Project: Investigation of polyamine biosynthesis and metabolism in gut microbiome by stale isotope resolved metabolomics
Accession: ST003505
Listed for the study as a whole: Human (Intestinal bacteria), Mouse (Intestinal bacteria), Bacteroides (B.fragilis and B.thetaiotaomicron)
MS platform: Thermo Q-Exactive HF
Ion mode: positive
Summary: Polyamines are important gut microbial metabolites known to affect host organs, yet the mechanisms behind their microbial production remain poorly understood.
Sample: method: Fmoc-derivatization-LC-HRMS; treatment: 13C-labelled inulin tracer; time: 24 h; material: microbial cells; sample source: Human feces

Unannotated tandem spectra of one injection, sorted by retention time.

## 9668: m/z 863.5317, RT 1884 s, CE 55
- S [> 20 %]: 123.9921 / 195.7831 / 214.0977 / 321.0964 / 430.9406 / 839.8295

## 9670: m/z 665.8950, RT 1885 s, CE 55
- S [> 20 %]: 58.8927 / 90.9154 / 319.9920 / 474.3598

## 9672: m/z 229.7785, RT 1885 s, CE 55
- S [> 20 %]: 50.4863 / 51.0264 / 53.7800 / 55.9095 / 72.1636 / 84.5173 / 87.9265 / 104.6572 / 133.5998 / 190.2665 / 218.5991 / 225.5062

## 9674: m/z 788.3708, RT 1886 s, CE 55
- S [> 20 %]: 72.0183 / 80.5389 / 84.4996 / 149.5312 / 164.7643 / 221.7051 / 288.3773 / 393.3780 / 767.7937

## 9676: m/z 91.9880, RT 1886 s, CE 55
- S [> 20 %]: 56.1102 / 71.9206 / 82.1507 / 85.4947

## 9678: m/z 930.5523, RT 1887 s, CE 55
- S [> 20 %]: 270.1284 / 381.7272 / 467.8249 / 516.0812

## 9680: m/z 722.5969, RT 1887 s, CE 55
- S [> 20 %]: 53.9645 / 68.9328 / 85.0070 / 204.8367 / 212.8531 / 607.6479

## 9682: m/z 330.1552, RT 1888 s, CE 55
- S [> 20 %]: 57.8370 / 59.9715 / 69.6411 / 82.4707 / 84.5316 / 89.5947 / 92.3589 / 93.7111 / 97.0783 / 230.6143

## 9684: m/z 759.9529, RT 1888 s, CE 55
- S [> 20 %]: 69.3655 / 99.6319 / 215.8510 / 222.5810 / 241.8567 / 269.3416 / 709.1744

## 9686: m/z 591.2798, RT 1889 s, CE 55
- S [> 20 %]: 141.0490 / 289.1103 / 290.2600 / 534.8593

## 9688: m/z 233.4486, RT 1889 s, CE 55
- S [> 20 %]: 53.9062 / 59.0602 / 147.9746 / 171.1375

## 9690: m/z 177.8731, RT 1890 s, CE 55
- S [> 20 %]: 53.0969 / 63.6877 / 71.8044 / 81.0598 / 93.2108 / 93.6246 / 104.2508 / 123.7316 / 135.8479 / 175.6749

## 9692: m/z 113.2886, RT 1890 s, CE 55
- S [> 20 %]: 56.9533 / 65.9412 / 70.0903 / 81.0584 / 84.8956 / 98.8533

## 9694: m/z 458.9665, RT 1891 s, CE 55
- S [> 20 %]: 50.8947 / 228.7690 / 242.0014 / 266.2473 / 366.7781

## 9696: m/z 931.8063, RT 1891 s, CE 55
- S [> 20 %]: 103.9673 / 150.0584 / 155.1985 / 368.9300 / 895.0250

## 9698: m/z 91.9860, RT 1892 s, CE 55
- S [> 20 %]: 53.4444 / 60.5946

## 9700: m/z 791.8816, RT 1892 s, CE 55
- S [> 20 %]: 89.9211 / 189.0672 / 192.9385 / 347.0991 / 347.7483 / 403.4928 / 565.6526

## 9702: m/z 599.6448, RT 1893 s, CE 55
- S [> 20 %]: 113.0666 / 189.8457 / 237.8587 / 246.8318 / 347.1961 / 441.4308

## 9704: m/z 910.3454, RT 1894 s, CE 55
- S [> 20 %]: 67.1904 / 69.7293 / 240.3414 / 342.1937 / 415.7588 / 445.9182

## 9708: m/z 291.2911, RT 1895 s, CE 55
- S [> 20 %]: 56.0601 / 86.0051 / 133.1322 / 193.8825 / 253.0654

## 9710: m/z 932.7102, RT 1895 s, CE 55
- S [> 20 %]: 121.1214 / 187.9821 / 323.3524 / 439.9208 / 484.7385 / 747.7327

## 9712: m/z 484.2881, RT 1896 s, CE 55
- S [> 20 %]: 54.0803 / 63.2599 / 67.5519 / 137.3731 / 228.6435 / 255.3357 / 475.2712

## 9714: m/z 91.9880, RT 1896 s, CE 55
- S [> 20 %]: 50.1560 / 55.8374 / 61.3011 / 78.3289

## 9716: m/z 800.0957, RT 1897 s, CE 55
- S [> 20 %]: 109.2001 / 121.2079 / 130.7046 / 185.8732 / 438.6712 / 608.7349

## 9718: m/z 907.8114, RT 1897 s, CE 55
- S [> 20 %]: 64.6428 / 80.6673 / 95.7905 / 97.1842 / 98.4759 / 160.1603 / 181.6284

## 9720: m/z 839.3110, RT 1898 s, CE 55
- S [> 20 %]: 66.5301 / 71.7407

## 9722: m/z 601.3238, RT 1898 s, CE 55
- S [> 20 %]: 55.4391 / 61.2392 / 147.7552 / 154.7277 / 158.2133 / 426.0697 / 477.9934 / 504.7335

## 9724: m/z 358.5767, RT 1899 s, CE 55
- S [> 20 %]: 51.2237 / 51.7735 / 54.5523 / 61.3738 / 61.4778 / 64.6539 / 241.7296 / 252.8282 / 297.5195

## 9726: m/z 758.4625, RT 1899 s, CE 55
- S [> 20 %]: 61.9968 / 74.0801 / 131.8836 / 185.0776 / 192.0705 / 496.1005 / 512.6851 / 599.0340 / 752.7803

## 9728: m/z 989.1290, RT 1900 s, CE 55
- S [> 20 %]: 87.0102 / 91.0432 / 180.1031 / 280.9413 / 310.9697 / 461.7647 / 512.0797 / 515.6682 / 561.6334 / 869.0728

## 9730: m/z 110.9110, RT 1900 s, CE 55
- S [> 20 %]: 59.1554 / 98.4436 / 108.0730

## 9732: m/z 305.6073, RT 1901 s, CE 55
- S [> 20 %]: 52.2401 / 61.5441 / 120.2499 / 147.2674 / 149.7179 / 285.6781

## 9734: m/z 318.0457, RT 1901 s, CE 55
- S [> 20 %]: 56.4838 / 59.6928 / 61.6454 / 68.4489 / 69.9716 / 82.1296 / 96.9660 / 135.9391 / 142.6475

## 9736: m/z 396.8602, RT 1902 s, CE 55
- S [> 20 %]: 66.7813 / 78.4176 / 140.2898 / 151.4816 / 157.6077 / 244.8539 / 300.5191 / 346.3393

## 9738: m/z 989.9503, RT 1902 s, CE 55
- S [> 20 %]: 80.0403 / 86.9379 / 109.1037 / 236.1931 / 275.0008 / 526.3767 / 838.1712

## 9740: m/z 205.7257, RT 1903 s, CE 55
- S [> 20 %]: 61.3617 / 93.3209 / 106.2563 / 140.2649 / 154.3351

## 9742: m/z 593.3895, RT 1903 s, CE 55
- S [> 20 %]: 62.0398 / 68.0628 / 91.0314 / 295.8993 / 303.1311 / 398.8271 / 465.2696

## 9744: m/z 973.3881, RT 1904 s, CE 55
- S [> 20 %]: 121.0235 / 130.0439 / 365.2539 / 499.1833 / 544.9284

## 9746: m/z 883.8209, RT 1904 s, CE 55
- S [> 20 %]: 151.0937 / 283.2266 / 330.1642 / 638.8180 / 787.2748 / 859.2294

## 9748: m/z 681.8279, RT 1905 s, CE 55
- S [> 20 %]: 277.7493 / 316.1836 / 441.1025 / 642.9777
